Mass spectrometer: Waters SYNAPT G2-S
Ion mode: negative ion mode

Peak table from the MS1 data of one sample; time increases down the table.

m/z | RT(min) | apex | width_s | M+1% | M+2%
201.009 | 0.95 | 4.2e3 | 4 | - | -
369.004 | 0.95 | 3.2e3 | 4 | - | -
347.022 | 0.95 | 2.8e3 | 4 | - | -
384.977 | 0.95 | 2.4e3 | 4 | - | -
252.016 | 0.95 | 7.5e2 | 7 | - | -
340.987 | 0.95 | 2.9e2 | 5 | - | -
405.024 | 0.97 | 4.4e3 | 6 | - | -
387.014 | 0.97 | 2.9e3 | 5 | - | -
338.045 | 0.97 | 1.9e3 | 7 | - | -
343.025 | 0.97 | 1.2e3 | 6 | - | -
373.036 | 0.97 | 8.2e2 | 9 | - | -
542.044 | 0.97 | 4.0e2 | 7 | - | -
350.105 | 0.97 | 3.5e2 | 5 | - | -
420.997 | 0.99 | 2.5e3 | 4 | - | -
245.011 | 0.99 | 2.2e3 | 4 | - | -
219.990 | 0.99 | 2.2e3 | 3 | - | -
477.119 | 0.99 | 2.0e3 | 8 | - | -
173.092 | 0.99 | 1.7e3 | 4 | - | -
402.987 | 0.99 | 1.6e3 | 6 | - | -
216.097 | 0.99 | 1.2e3 | 4 | - | -
477.082 | 0.99 | 1.2e3 | 6 | 21 | -
417.031 | 0.99 | 6.0e2 | 4 | - | -
424.968 | 0.99 | 5.7e2 | 5 | - | -
131.082 | 0.99 | 4.5e2 | 9 | - | -
266.032 | 0.99 | 3.3e2 | 11 | - | -
204.980 | 1.00 | 3.8e3 | 9 | 8 | -
611.035 | 1.00 | 3.4e3 | 7 | - | -
419.114 | 1.00 | 2.6e3 | 4 | 24 | -
418.106 | 1.00 | 2.0e3 | 3 | - | -
219.007 | 1.00 | 1.4e3 | 4 | - | -
331.064 | 1.00 | 1.1e3 | 8 | - | -
296.999 | 1.00 | 6.1e2 | 6 | - | -
400.003 | 1.00 | 4.1e2 | 6 | - | -
184.985 | 1.00 | 4.0e2 | 4 | - | -
321.045 | 1.00 | 3.7e2 | 6 | - | -
195.032 | 1.02 | 3.5e3 | 4 | - | -
144.066 | 1.02 | 3.5e3 | 4 | - | -
102.056 | 1.02 | 2.0e3 | 7 | - | -
141.019 | 1.02 | 1.7e3 | 7 | - | -
622.165 | 1.02 | 1.7e3 | 3 | - | -
689.076 | 1.02 | 1.5e3 | 3 | - | -
145.013 | 1.02 | 1.1e3 | 6 | - | -
299.134 | 1.02 | 1.0e3 | 4 | - | -
100.076 | 1.02 | 9.1e2 | 6 | - | -
258.060 | 1.02 | 6.6e2 | 3 | - | -
126.055 | 1.02 | 6.5e2 | 4 | - | -
234.005 | 1.02 | 5.7e2 | 4 | - | -
142.050 | 1.04 | 4.7e3 | 4 | - | -
283.139 | 1.04 | 3.4e3 | 3 | - | -
100.040 | 1.04 | 3.0e3 | 3 | - | -
470.088 | 1.04 | 2.8e3 | 4 | - | -
472.144 | 1.04 | 2.5e3 | 4 | - | -
173.081 | 1.04 | 2.2e3 | 3 | - | -
187.071 | 1.04 | 2.2e3 | 5 | - | -
243.061 | 1.04 | 2.1e3 | 3 | - | -
293.031 | 1.04 | 2.0e3 | 4 | - | -
151.039 | 1.04 | 1.7e3 | 4 | - | -
186.039 | 1.04 | 1.3e3 | 4 | - | -
181.012 | 1.04 | 1.1e3 | 4 | - | -
259.046 | 1.04 | 1.0e3 | 3 | - | -
177.040 | 1.04 | 1.0e3 | 4 | - | -
322.890 | 1.04 | 9.5e2 | 7 | - | -
306.917 | 1.04 | 7.6e2 | 7 | - | -
321.080 | 1.04 | 7.2e2 | 4 | - | -
383.117 | 1.04 | 5.4e2 | 3 | - | -
294.062 | 1.04 | 3.6e2 | 12 | - | -
704.135 | 1.04 | 3.4e2 | 5 | - | -
109.029 | 1.04 | 3.1e2 | 15 | - | -
524.106 | 1.05 | 4.9e3 | 3 | - | -
189.039 | 1.05 | 4.0e3 | 4 | - | -
381.046 | 1.05 | 3.4e3 | 6 | - | -
159.065 | 1.05 | 3.4e3 | 4 | - | -
324.072 | 1.05 | 2.2e3 | 5 | - | -
133.050 | 1.05 | 1.8e3 | 5 | - | -
202.071 | 1.05 | 9.1e2 | 4 | - | -
237.006 | 1.05 | 7.3e2 | 4 | - | -
163.040 | 1.05 | 5.1e2 | 8 | - | -
290.083 | 1.05 | 4.5e2 | 5 | - | -
274.985 | 1.05 | 3.6e2 | 5 | - | -
180.066 | 1.07 | 3.1e3 | 4 | - | -
231.097 | 1.07 | 1.5e3 | 6 | - | -
168.980 | 1.07 | 1.4e3 | 7 | - | -
329.051 | 1.07 | 1.2e3 | 6 | - | -
382.132 | 1.07 | 1.2e3 | 3 | - | -
279.070 | 1.07 | 1.1e3 | 7 | - | -
364.123 | 1.07 | 1.1e3 | 5 | - | -
192.051 | 1.07 | 1.0e3 | 3 | - | -
307.021 | 1.07 | 1.0e3 | 6 | - | -
312.069 | 1.07 | 4.9e2 | 8 | - | -
221.065 | 1.07 | 4.4e2 | 9 | - | -
150.970 | 1.07 | 3.3e2 | 8 | - | -
351.116 | 1.09 | 3.7e3 | 4 | - | -
160.061 | 1.09 | 2.3e3 | 3 | - | -
201.087 | 1.09 | 2.3e3 | 5 | - | -
230.065 | 1.09 | 8.8e2 | 4 | - | -
295.057 | 1.09 | 6.3e2 | 5 | - | -
207.013 | 1.09 | 5.8e2 | 6 | - | -
398.067 | 1.09 | 5.2e2 | 9 | - | -
581.164 | 1.11 | 4.5e3 | 5 | 31 | -
354.079 | 1.11 | 2.6e3 | 6 | - | -
234.990 | 1.11 | 2.2e3 | 6 | - | -
225.134 | 1.11 | 1.9e3 | 4 | - | -
396.049 | 1.11 | 1.6e3 | 5 | - | -
493.118 | 1.11 | 1.5e3 | 7 | - | -
418.106 | 1.11 | 1.4e3 | 6 | - | -
135.029 | 1.11 | 8.1e2 | 6 | - | -
203.996 | 1.11 | 8.0e2 | 11 | - | -
193.034 | 1.11 | 7.7e2 | 7 | - | -
327.126 | 1.11 | 5.3e2 | 10 | - | -
232.026 | 1.11 | 4.5e2 | 12 | - | -
124.040 | 1.11 | 3.2e2 | 17 | - | -
319.064 | 1.13 | 3.1e3 | 5 | - | -
173.986 | 1.13 | 2.9e3 | 6 | - | -
217.975 | 1.13 | 2.8e3 | 6 | - | -
295.101 | 1.13 | 2.2e3 | 6 | - | -
128.071 | 1.13 | 1.5e3 | 6 | - | -
257.076 | 1.13 | 1.2e3 | 7 | - | -
225.050 | 1.13 | 1.2e3 | 10 | - | -
257.025 | 1.13 | 1.2e3 | 4 | - | -
103.039 | 1.13 | 1.0e3 | 8 | - | -
203.103 | 1.13 | 9.7e2 | 5 | - | -
286.101 | 1.13 | 8.8e2 | 6 | - | -
138.019 | 1.13 | 7.9e2 | 10 | - | -
466.097 | 1.13 | 4.6e2 | 6 | - | -
244.081 | 1.13 | 2.7e2 | 8 | - | -
293.083 | 1.13 | 2.6e2 | 8 | - | -
280.048 | 1.13 | 2.5e2 | 11 | - | -
100.040 | 1.15 | 3.2e3 | 6 | - | -
357.083 | 1.15 | 2.0e3 | 6 | - | -
368.055 | 1.15 | 1.6e3 | 5 | - | -
286.002 | 1.15 | 1.6e3 | 8 | - | -
190.964 | 1.15 | 1.5e3 | 6 | - | -
199.024 | 1.15 | 1.5e3 | 7 | - | -
325.009 | 1.15 | 1.4e3 | 5 | - | -
186.040 | 1.15 | 1.2e3 | 8 | - | -
155.034 | 1.15 | 1.1e3 | 6 | - | -
188.985 | 1.15 | 1.1e3 | 5 | - | -
300.069 | 1.15 | 8.8e2 | 6 | - | -
314.097 | 1.15 | 5.2e2 | 8 | - | -
292.084 | 1.15 | 3.9e2 | 15 | - | -
367.025 | 1.15 | 3.2e2 | 7 | - | -
154.998 | 1.15 | 2.6e2 | 15 | - | -
634.062 | 1.17 | 2.9e3 | 3 | 27 | -
302.085 | 1.17 | 2.8e3 | 4 | - | -
204.086 | 1.17 | 2.4e3 | 4 | - | -
130.050 | 1.17 | 2.3e3 | 4 | - | -
217.034 | 1.17 | 2.0e3 | 7 | - | -
359.094 | 1.17 | 1.9e3 | 4 | - | -
115.039 | 1.17 | 1.9e3 | 8 | - | -
226.002 | 1.17 | 1.7e3 | 3 | - | -
360.092 | 1.17 | 1.6e3 | 4 | - | -
134.047 | 1.17 | 1.5e3 | 4 | - | -
232.045 | 1.17 | 1.1e3 | 3 | - | -
218.047 | 1.17 | 1.0e3 | 3 | - | -
222.042 | 1.17 | 9.8e2 | 6 | - | -
232.081 | 1.17 | 9.6e2 | 4 | - | -
262.037 | 1.17 | 9.2e2 | 6 | - | -
304.101 | 1.17 | 8.2e2 | 10 | - | -
165.055 | 1.17 | 7.5e2 | 5 | - | -
121.029 | 1.17 | 6.7e2 | 6 | - | -
355.065 | 1.17 | 6.1e2 | 17 | - | -
246.096 | 1.17 | 4.4e2 | 8 | - | -
127.039 | 1.17 | 4.0e2 | 10 | - | -
305.043 | 1.17 | 3.9e2 | 10 | - | -
199.071 | 1.17 | 3.4e2 | 8 | - | -
174.056 | 1.17 | 3.1e2 | 8 | - | -
278.067 | 1.17 | 3.0e2 | 9 | - | -
284.086 | 1.17 | 3.0e2 | 4 | - | -
274.090 | 1.17 | 2.9e2 | 9 | - | -
340.064 | 1.17 | 2.8e2 | 9 | - | -
182.046 | 1.17 | 2.7e2 | 9 | - | -
265.091 | 1.19 | 1.4e3 | 4 | - | -
156.066 | 1.19 | 1.4e3 | 4 | - | -
490.113 | 1.19 | 1.2e3 | 3 | - | -
197.044 | 1.19 | 9.6e2 | 7 | - | -
309.107 | 1.19 | 9.3e2 | 3 | - | -
335.041 | 1.19 | 7.9e2 | 4 | - | -
497.109 | 1.19 | 7.1e2 | 7 | - | -
361.110 | 1.19 | 4.5e2 | 4 | - | -
129.055 | 1.19 | 4.3e2 | 12 | - | -
152.034 | 1.19 | 4.2e2 | 7 | - | -
247.080 | 1.19 | 3.5e2 | 6 | - | -
260.021 | 1.20 | 4.6e3 | 4 | - | -
200.055 | 1.20 | 4.2e3 | 5 | - | -
218.065 | 1.20 | 4.0e3 | 4 | - | -
227.103 | 1.20 | 1.8e3 | 6 | - | -
187.024 | 1.20 | 1.3e3 | 6 | - | -
272.076 | 1.20 | 1.2e3 | 4 | - | -
175.061 | 1.20 | 8.7e2 | 3 | - | -
254.065 | 1.20 | 8.0e2 | 3 | - | -
279.016 | 1.20 | 7.4e2 | 7 | - | -
218.012 | 1.20 | 6.1e2 | 4 | - | -
628.147 | 1.20 | 5.4e2 | 9 | - | -
210.999 | 1.20 | 4.6e2 | 6 | - | -
227.053 | 1.20 | 4.1e2 | 5 | - | -
276.106 | 1.20 | 3.0e2 | 6 | - | -
335.093 | 1.20 | 2.7e2 | 6 | - | -
402.990 | 1.22 | 4.5e3 | 4 | - | -
418.964 | 1.22 | 4.1e3 | 4 | - | -
170.045 | 1.22 | 2.6e3 | 4 | - | -
